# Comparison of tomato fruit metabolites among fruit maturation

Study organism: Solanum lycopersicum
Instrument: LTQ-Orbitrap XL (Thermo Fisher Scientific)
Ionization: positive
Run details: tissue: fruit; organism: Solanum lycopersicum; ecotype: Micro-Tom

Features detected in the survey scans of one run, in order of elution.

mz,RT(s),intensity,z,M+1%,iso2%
121.065,90,9.5e5,-,-,-
138.091,90,8.4e5,-,-,-
182.081,91,1.7e6,1,8,-
188.055,91,9.2e5,1,6,-
136.062,92,5.5e5,-,-,-
294.118,94,6.6e5,1,11,-
132.102,95,1.0e7,1,0,-
138.091,95,3.0e6,1,15,-
133.105,95,6.4e5,-,-,-
268.104,96,2.3e7,1,11,1
121.065,96,5.4e6,1,8,-
138.091,97,5.1e6,1,9,-
136.062,97,1.4e6,1,5,-
121.065,98,4.9e6,1,9,-
339.155,98,8.3e5,1,19,-
152.057,102,7.5e5,-,-,-
284.099,108,2.7e6,1,11,6
152.057,108,1.2e6,1,5,-
512.197,108,4.6e5,1,21,-
102.091,110,1.3e6,-,-,-
115.039,110,9.5e5,-,-,-
121.122,111,1.0e6,-,-,-
160.076,111,8.8e5,-,-,-
102.091,113,1.5e6,-,-,-
115.039,116,1.6e6,1,6,-
277.092,118,2.5e6,1,11,2
115.039,120,1.8e6,1,5,-
325.113,120,5.9e5,1,13,-
452.176,122,2.6e6,1,19,2
102.091,129,1.0e6,-,-,-
102.091,132,1.5e6,-,-,-
177.102,132,9.1e5,-,-,-
103.112,134,5.9e5,-,-,-
207.050,140,1.8e6,1,8,1
224.076,142,1.8e6,-,-,-
189.039,142,4.9e5,1,8,-
160.076,145,4.1e6,-,-,-
177.102,145,2.5e6,-,-,-
177.102,152,5.2e6,1,11,1
166.086,153,7.9e5,-,-,-
160.076,155,6.3e6,1,11,-
166.086,162,6.7e6,-,-,-
120.081,162,1.4e6,-,-,-
422.166,163,8.3e5,1,19,-
120.081,164,1.7e6,1,9,-
166.086,167,8.9e6,1,10,-
120.081,169,1.8e6,1,9,-
102.091,169,1.1e6,-,-,-
120.081,172,1.5e6,-,-,-
209.128,173,4.6e5,1,12,-
103.112,175,6.4e5,-,-,-
102.091,186,1.5e6,-,-,-
195.088,186,4.6e5,-,-,-
121.122,192,1.2e6,-,-,-
310.150,196,4.8e5,1,13,-
103.112,201,6.9e5,-,-,-
103.112,219,7.2e5,1,8,-
102.091,226,1.2e6,-,-,-
103.112,228,7.0e5,-,-,-
102.091,230,1.5e6,-,-,-
121.122,230,1.3e6,-,-,-
102.091,240,1.6e6,-,-,-
102.091,244,1.4e6,-,-,-
102.091,247,1.2e6,-,-,-
102.091,253,1.6e6,-,-,-
121.122,253,1.2e6,-,-,-
103.112,253,7.1e5,-,-,-
102.091,259,1.1e6,-,-,-
121.122,263,1.1e6,-,-,-
102.091,273,1.6e6,-,-,-
103.112,273,6.4e5,-,-,-
121.122,276,9.5e5,-,-,-
102.091,284,1.3e6,-,-,-
248.149,301,6.5e5,1,12,-
631.198,309,1.2e6,1,28,5
102.091,311,1.5e6,-,-,-
220.118,311,7.4e5,-,-,-
103.112,311,5.8e5,-,-,-
121.122,313,1.0e6,-,-,-
382.171,315,1.5e6,1,16,2
121.122,322,9.2e5,-,-,-
121.122,328,8.9e5,-,-,-
204.087,328,6.2e5,-,-,-
204.087,333,8.1e5,1,9,-
102.091,335,1.7e6,-,-,-
121.122,337,9.5e5,-,-,-
193.134,338,7.3e5,1,11,-
312.165,342,5.5e5,1,13,-
102.091,343,1.2e6,-,-,-
284.197,361,3.0e6,1,16,1
102.091,370,1.4e6,-,-,-
206.100,372,9.2e5,-,-,-
102.091,375,1.3e6,-,-,-
205.097,376,8.9e6,-,-,-
188.071,376,4.4e6,1,12,1
102.091,383,1.4e6,-,-,-
446.250,384,1.3e6,1,21,2
251.139,389,1.1e6,1,15,4
102.091,394,1.6e6,-,-,-
165.167,399,9.9e5,2,20,-
156.654,399,7.5e5,2,18,-
329.327,399,5.6e5,1,18,-
326.144,402,5.0e5,1,13,-
102.091,407,1.5e6,-,-,-
240.171,409,1.2e6,1,13,-
121.122,409,7.6e5,-,-,-
416.239,416,1.6e6,1,21,-
102.091,417,1.6e6,-,-,-
102.091,425,1.3e6,-,-,-
207.102,425,7.0e5,1,12,-
422.202,426,4.3e6,1,21,2
405.175,426,7.2e5,1,17,-
225.112,426,6.9e5,1,11,-
298.097,428,9.1e5,1,11,4
144.081,430,2.0e6,-,-,-
102.091,430,1.7e6,-,-,-
144.081,440,1.0e7,1,0,1
161.107,440,7.1e6,1,10,1
121.122,441,6.9e5,-,-,-
144.081,444,7.7e6,1,14,1
102.091,444,1.7e6,-,-,-
161.107,446,5.5e6,-,-,-
254.186,448,3.8e6,1,14,1
102.091,456,2.0e6,-,-,-
346.132,465,6.7e5,1,17,5
401.114,468,8.2e5,1,13,5
416.239,473,3.4e6,1,20,1
631.198,475,1.5e6,1,28,5
469.145,475,4.8e5,1,20,3
517.155,481,8.4e5,1,22,3
102.091,492,2.0e6,-,-,-
346.150,492,1.1e6,1,14,-
121.122,492,6.9e5,-,-,-
362.145,497,1.4e6,1,15,2
372.213,504,1.4e6,1,19,-
102.091,511,1.7e6,-,-,-
266.162,511,1.6e6,2,31,-
531.318,511,6.4e5,1,30,4
176.160,511,5.5e5,2,24,-
102.091,517,1.5e6,-,-,-
464.176,519,1.3e6,1,18,2
102.091,521,1.9e6,-,-,-
405.175,526,1.1e6,1,21,6
225.112,526,8.6e5,1,12,-
387.165,526,6.6e5,1,19,-
207.102,526,6.4e5,1,14,-
450.197,528,3.7e6,1,21,2
422.202,528,7.3e5,1,22,-
362.145,528,6.8e5,1,15,-
102.091,537,1.9e6,1,7,-
462.233,539,1.9e6,1,22,2
445.207,539,1.0e6,1,24,2
427.196,539,7.5e5,1,22,-
265.143,541,1.1e6,1,15,-
102.091,546,1.7e6,-,-,-
210.160,552,2.0e6,1,11,-
335.134,552,5.6e5,1,17,-
344.134,554,6.7e6,1,16,1
293.150,555,4.5e6,1,15,1
102.091,561,1.9e6,-,-,-
480.171,564,2.3e6,1,23,2
102.091,573,2.0e6,-,-,-
517.155,573,9.7e5,1,22,3
352.160,573,4.7e5,1,17,-
121.122,581,5.0e5,-,-,-
102.091,582,2.0e6,-,-,-
265.155,587,4.8e6,1,16,1
430.228,589,7.6e5,1,19,-
376.160,594,1.1e6,1,17,-
121.122,596,4.9e5,-,-,-
319.151,596,4.6e5,1,12,-
102.091,604,1.8e6,-,-,-
102.091,607,1.5e6,-,-,-
163.039,609,5.3e5,-,-,-
163.039,621,5.1e6,-,-,-
406.207,624,7.6e6,1,20,1
209.117,624,5.7e6,1,13,1
164.042,625,6.0e5,1,5,-
372.129,628,3.8e6,1,17,1
726.224,628,1.9e6,1,33,8
355.102,629,3.4e7,1,17,1
163.039,629,6.7e6,-,-,-
102.091,629,1.5e6,-,-,-
420.186,636,6.3e6,1,20,1
438.233,641,7.0e5,1,21,-
323.160,642,2.4e6,1,19,1
436.181,647,8.7e5,1,18,-
370.171,652,5.2e5,1,18,-
406.207,654,1.7e6,1,19,1
209.117,656,1.4e6,1,13,-
354.176,660,2.3e6,1,15,2
175.097,660,5.4e5,1,7,-
102.091,663,1.4e6,-,-,-
404.155,671,8.5e5,1,18,-
145.050,671,7.1e5,-,-,-
225.076,671,6.5e5,1,9,-
502.239,673,4.8e5,1,23,3
380.032,674,7.7e5,1,17,-
376.038,676,2.5e6,1,17,100
130.050,676,6.1e5,1,5,-
